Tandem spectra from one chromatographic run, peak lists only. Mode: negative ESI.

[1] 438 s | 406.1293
370.105 9
324.032 9
308.012 9
259.077 19
241.055 9
160.925 9
158.927 19
148.045 9
146.045 9
128.036 47
112.023 9
98.957 9
96.961 100
80.962 19
79.958 9
78.958 19

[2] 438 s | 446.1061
422.017 20
361.997 40
300.049 20
282.039 40
282.027 20
264.020 20
246.008 20
243.042 20
243.029 100
200.942 100
176.942 20
176.935 40
96.971 60
96.961 40
78.957 80

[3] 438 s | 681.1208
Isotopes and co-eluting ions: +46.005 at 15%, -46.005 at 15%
569.123 100
556.980 50
504.134 50
499.017 50
447.992 50
402.995 50
402.978 50
384.987 50
344.056 50
336.070 50
272.946 50
222.084 50
96.962 100

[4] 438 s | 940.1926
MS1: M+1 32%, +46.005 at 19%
940.189 100
681.119 8
681.090 16
606.085 32

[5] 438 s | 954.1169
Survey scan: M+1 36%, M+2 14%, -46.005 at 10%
954.118 100
940.150 4
648.082 4

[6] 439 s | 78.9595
78.961 100
62.968 31
62.779 1

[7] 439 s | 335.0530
333.063 38
259.025 4
243.011 7
241.011 50
171.002 14
155.001 11
153.997 6
152.996 100
96.972 7
78.959 45

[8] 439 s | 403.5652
385.988 10
384.984 6
324.039 6
306.024 10
290.974 6
273.965 9
272.959 20
158.925 100
134.048 5
112.024 15
111.020 44
96.969 10
78.959 76

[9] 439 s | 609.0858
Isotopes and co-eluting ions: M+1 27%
609.080 100
499.019 2
405.998 3
404.991 3
403.991 2
402.994 6
387.986 7
386.982 7
385.985 6
384.984 9
365.016 3
364.007 3
363.008 2
362.010 1
325.034 2
324.032 1
303.055 1
285.046 3
284.050 3
283.038 3
282.036 3
274.962 1
273.963 1
272.955 8
254.952 4
176.935 1
158.927 3
78.959 3

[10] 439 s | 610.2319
606.095 61
606.074 61
407.004 37
406.001 49
403.000 37
388.983 61
387.989 91
386.991 100
385.996 61
384.992 49
384.973 49
364.007 61
361.999 37
324.032 24
323.033 49
305.017 24
303.055 24
301.047 24
286.038 24
285.043 24
284.041 49
283.052 24
283.042 24
282.041 37
262.961 24
160.930 24
158.920 24
78.959 24

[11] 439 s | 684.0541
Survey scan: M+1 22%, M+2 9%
684.056 100
666.039 22
649.076 2
648.024 44
630.009 3
586.091 2
586.064 2
568.054 4
562.061 2
562.025 2
550.031 2
480.964 3
462.967 7
444.948 19
403.000 2
382.990 10
378.026 5
364.986 2
323.023 2
300.044 2
282.041 11

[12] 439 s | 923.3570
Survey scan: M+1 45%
923.366 77
905.346 7
810.144 7
809.144 100
606.085 12
526.095 4
503.118 4
405.002 4
402.991 7
384.989 6

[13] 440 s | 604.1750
404.005 8
402.997 100
384.986 30
380.010 16
305.012 5
290.969 5
272.962 6
241.007 5
158.929 11
111.020 9
78.961 5

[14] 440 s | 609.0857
609.077 100
406.001 3
404.991 3
403.999 1
402.994 2
387.989 10
386.991 9
385.982 6
384.978 4
365.010 4
364.007 4
363.002 2
362.004 2
326.040 1
325.029 2
324.034 1
323.031 1
301.045 1
285.048 1
284.041 3
283.038 4
282.036 3
274.966 1
272.962 1
176.935 1
158.925 1
96.972 1
78.959 3

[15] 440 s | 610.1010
606.109 10
606.074 29
406.995 12
404.999 12
404.008 10
402.997 18
388.992 27
387.986 37
386.991 100
385.988 33
384.984 22
366.020 12
365.021 12
364.018 16
362.010 12
327.041 10
326.038 15
325.031 10
323.026 24
285.051 12
284.041 18
283.045 36
282.036 37
274.969 10
272.950 10
158.927 18
96.968 10
78.959 12

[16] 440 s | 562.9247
562.932 13
482.967 9
465.086 23
464.956 28
411.071 4
402.989 31
384.984 54
380.010 9
362.002 19
359.986 8
341.984 25
323.039 18
305.015 12
300.047 37
282.036 39
280.027 13
272.957 23
262.014 10
238.891 19
176.937 16
158.925 100
111.020 49
96.968 30
78.962 48

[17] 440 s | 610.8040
607.075 100
606.078 100
604.053 50
410.986 50
404.002 50
402.989 100
389.993 50
388.992 25
387.984 50
386.996 25
386.991 50
385.983 25
384.992 100
380.004 25
364.986 25
362.997 25
361.999 50
324.024 25
323.018 25
305.015 25
300.034 25
287.045 25
284.029 25
282.044 50
176.931 25
158.922 25
111.021 25
96.971 25

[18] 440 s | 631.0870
629.047 11
629.018 8
628.046 100
614.067 16
613.051 27
588.073 11
588.050 8
585.048 14
516.024 8
513.019 6
495.032 6
495.010 8
444.027 6
444.000 6
424.981 14
410.974 14
409.983 8
401.997 14
387.998 8
387.010 6
386.994 6
384.976 37
312.951 6
307.038 11
305.018 6
282.036 6
272.962 6
198.913 6

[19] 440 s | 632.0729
632.063 100
628.064 6
614.074 22
606.075 2
520.041 2
516.085 2
428.994 2
424.981 3
410.991 8
388.003 10
384.984 29
369.986 2
362.007 3
326.041 3
323.028 4
308.031 5
290.086 2
282.041 5
272.957 2
272.948 2
176.939 4
158.927 2

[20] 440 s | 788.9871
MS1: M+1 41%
788.991 100
710.035 4
709.035 44
691.012 6
690.997 12
629.057 6
606.088 4
482.964 6
465.956 4
464.941 68
402.997 13
384.989 59

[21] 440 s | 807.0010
402.995 100

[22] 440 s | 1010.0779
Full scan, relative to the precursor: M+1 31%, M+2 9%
1010.076 7
806.996 7
606.078 100
402.992 37

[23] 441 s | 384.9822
305.013 19
272.987 38
272.962 100
174.987 38
174.980 19
158.925 76
111.023 57
96.968 19
78.962 95

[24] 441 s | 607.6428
606.071 100
404.994 12
403.997 8
402.992 13
386.985 30
385.988 17
384.984 51
364.010 10
363.005 6
362.005 15
325.027 5
323.026 10
300.051 6
284.046 8
283.045 7
282.039 18
272.957 9
176.933 4
158.925 6
96.969 4
78.958 8

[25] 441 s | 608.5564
606.061 12
406.001 14
404.997 34
403.997 17
402.986 15
387.992 40
386.988 100
385.985 58
384.976 61
365.011 12
364.007 40
363.000 14
362.002 29
325.037 11
324.029 11
323.031 14
302.055 11
284.043 47
283.045 33
282.039 43
274.957 21
273.959 12
272.955 21
176.939 16
160.928 10
158.927 18
111.020 10
78.959 48

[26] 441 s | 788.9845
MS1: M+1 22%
788.991 100
709.009 6
691.001 8
629.054 11
628.060 35
609.074 3
585.041 3
482.951 5
465.950 3
464.950 56
444.024 3
424.967 3
402.986 3
401.991 3
384.984 13

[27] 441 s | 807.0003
402.992 100

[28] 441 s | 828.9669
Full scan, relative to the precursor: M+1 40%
828.966 5
504.945 11
402.995 100

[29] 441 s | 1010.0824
1010.076 5
606.071 100
402.995 4

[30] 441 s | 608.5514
606.074 100
402.994 10
384.984 22
362.005 7
323.031 8
282.039 9

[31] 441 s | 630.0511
630.055 100
609.088 60
608.082 15
606.078 47
587.055 8
426.985 6
425.978 4
405.996 4
403.999 4
403.006 4
387.984 6
386.993 14
385.982 7
384.986 15
364.010 4
306.020 3
302.048 4
301.048 3
300.049 4
284.041 6
283.038 6
282.034 6
274.971 3
272.952 4
158.925 4
111.021 3
96.969 6
78.957 4

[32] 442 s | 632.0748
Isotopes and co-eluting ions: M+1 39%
632.070 100
630.072 2
614.060 21
609.081 5
608.075 1
606.071 2
428.996 2
410.985 11
402.994 4
387.997 11
385.991 1
384.984 25
369.986 1
362.005 2
326.046 3
323.028 3
308.046 7
282.029 1
272.957 4
176.939 2
158.929 1
78.958 1

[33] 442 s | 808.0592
606.074 5
482.963 5
404.997 8
403.996 88
402.992 100

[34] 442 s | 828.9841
828.982 29
809.144 18
808.114 5
504.938 73
405.002 12
404.985 5
403.996 58
402.994 100

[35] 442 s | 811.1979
808.609 8
808.585 6
628.070 10
628.049 6
608.075 100
607.074 41
606.071 37
567.090 8
528.118 17
527.108 6
504.133 6
482.988 6
482.957 39
407.001 17
406.010 18
404.991 44
404.002 14
402.994 67
386.985 6
385.982 8
384.978 75
272.955 16
238.893 6
176.929 11
158.924 81
78.962 9

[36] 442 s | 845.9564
811.148 5
642.887 9
606.078 7
441.968 19
238.891 100

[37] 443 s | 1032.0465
1032.053 100
828.970 33
708.018 68
606.071 96
504.948 13
402.989 22
238.889 12

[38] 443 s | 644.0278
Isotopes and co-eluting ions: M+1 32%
644.024 100
601.021 23
511.003 6
459.982 6
440.941 8
417.965 12
417.945 6
402.989 13
384.975 14
323.023 18
305.017 13
272.957 16
238.891 17
174.978 4
158.922 89
111.021 58
96.969 6
78.959 51

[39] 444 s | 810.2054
608.079 8
607.068 100
606.085 53
527.114 24
526.108 19
486.115 13
485.124 7
405.996 18
404.997 19
403.994 37
402.992 46
385.991 8
384.981 17

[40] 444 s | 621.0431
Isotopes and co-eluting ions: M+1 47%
535.041 8
402.994 61
384.986 9
380.009 15
323.028 100
305.020 4
296.999 60
236.982 7
78.957 7

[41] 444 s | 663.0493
663.051 82
541.054 22
540.042 10
409.016 5
402.988 100
384.986 13
323.021 5
305.010 7
297.004 5
158.925 13

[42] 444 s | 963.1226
963.122 100
960.146 1
960.068 1
960.050 1
945.145 1
945.093 1
828.079 1
828.055 1
710.075 1
710.053 1
709.065 1
709.035 5
657.102 1
635.076 1
634.060 4
629.074 1
629.050 1
628.042 1
614.049 1
613.061 1
606.081 1
402.986 1
385.011 1
384.994 3

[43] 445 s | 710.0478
710.049 100
692.042 2
650.036 5
614.056 25
607.022 1
488.957 2
465.980 2
447.970 1
402.988 3
386.013 3
384.983 13
323.023 2

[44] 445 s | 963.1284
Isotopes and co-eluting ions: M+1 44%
963.122 100
828.083 1
710.045 3
657.091 1
635.066 1
634.064 5
614.056 1
384.975 1

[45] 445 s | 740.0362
628.056 65
608.072 6
535.051 16
384.986 8
323.033 100
211.000 6

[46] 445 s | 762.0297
762.027 100
759.624 1
744.028 2
740.139 1
730.043 4
730.002 12
729.937 1
726.021 1
666.076 1
666.032 2
651.057 3
650.032 33
648.049 1
629.088 1
628.053 18
614.060 1
607.036 5
606.071 1
558.948 2
540.937 1
540.058 1
535.008 1
517.001 2
496.001 1
373.945 1
346.047 1
322.930 2
78.957 1

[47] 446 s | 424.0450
406.021 9
388.014 19
303.025 6
271.064 9
271.047 6
253.046 13
243.024 13
225.048 9
209.057 6
179.046 6
171.008 6
165.061 9
153.062 6
143.043 9
105.999 6
96.971 9
78.958 100

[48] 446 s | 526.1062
526.108 100
484.103 1
483.105 15
434.002 1
414.076 3
354.052 1
346.058 2
328.038 1
323.056 1
323.023 9
300.061 2
300.046 3
300.024 1
282.041 2
280.022 2
253.058 2
243.020 1
229.010 1
211.000 2
192.979 1
177.021 1
158.920 1
134.047 1
134.039 1
119.036 1
111.018 7
96.966 3
78.958 4

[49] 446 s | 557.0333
526.105 100
514.002 29
466.994 43
466.972 21
424.984 80
423.967 14
406.956 14
403.003 14
346.058 55
344.995 14
330.958 29
323.026 80
312.946 21
300.051 7
300.044 14
290.976 7
290.955 7
272.957 7
249.050 7
240.941 7
240.926 14
211.000 21
198.919 14
197.053 7
196.089 7
111.017 7
96.971 14
78.957 14

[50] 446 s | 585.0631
585.068 33
557.016 33
526.118 22
473.096 22
442.015 22
380.037 22
380.012 100
362.004 98
343.988 11
333.047 11
327.984 11
323.026 11
323.013 22
312.936 11
309.018 11
300.063 11
300.044 11
285.013 11
284.005 33
282.036 33
259.018 11
243.018 11
241.009 11
176.937 22
171.970 11
158.924 33
96.976 22
78.958 11

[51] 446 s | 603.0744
603.068 48
402.977 4
384.975 6
381.979 15
380.009 100
362.007 8
282.036 35
176.937 6
158.925 20
78.954 4

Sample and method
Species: Homo sapiens
MS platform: ABI Sciex 6600 TripleTOF
This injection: strain: PLC/PRF/5 (PLC) hepatocellular carcinoma cell line; genotype: circLARP2 knockout; material: Cultured cells; chromatography: HILIC; ACQUITY UPLC BEH Amide (100 x 2.1mm,1.7um)
Data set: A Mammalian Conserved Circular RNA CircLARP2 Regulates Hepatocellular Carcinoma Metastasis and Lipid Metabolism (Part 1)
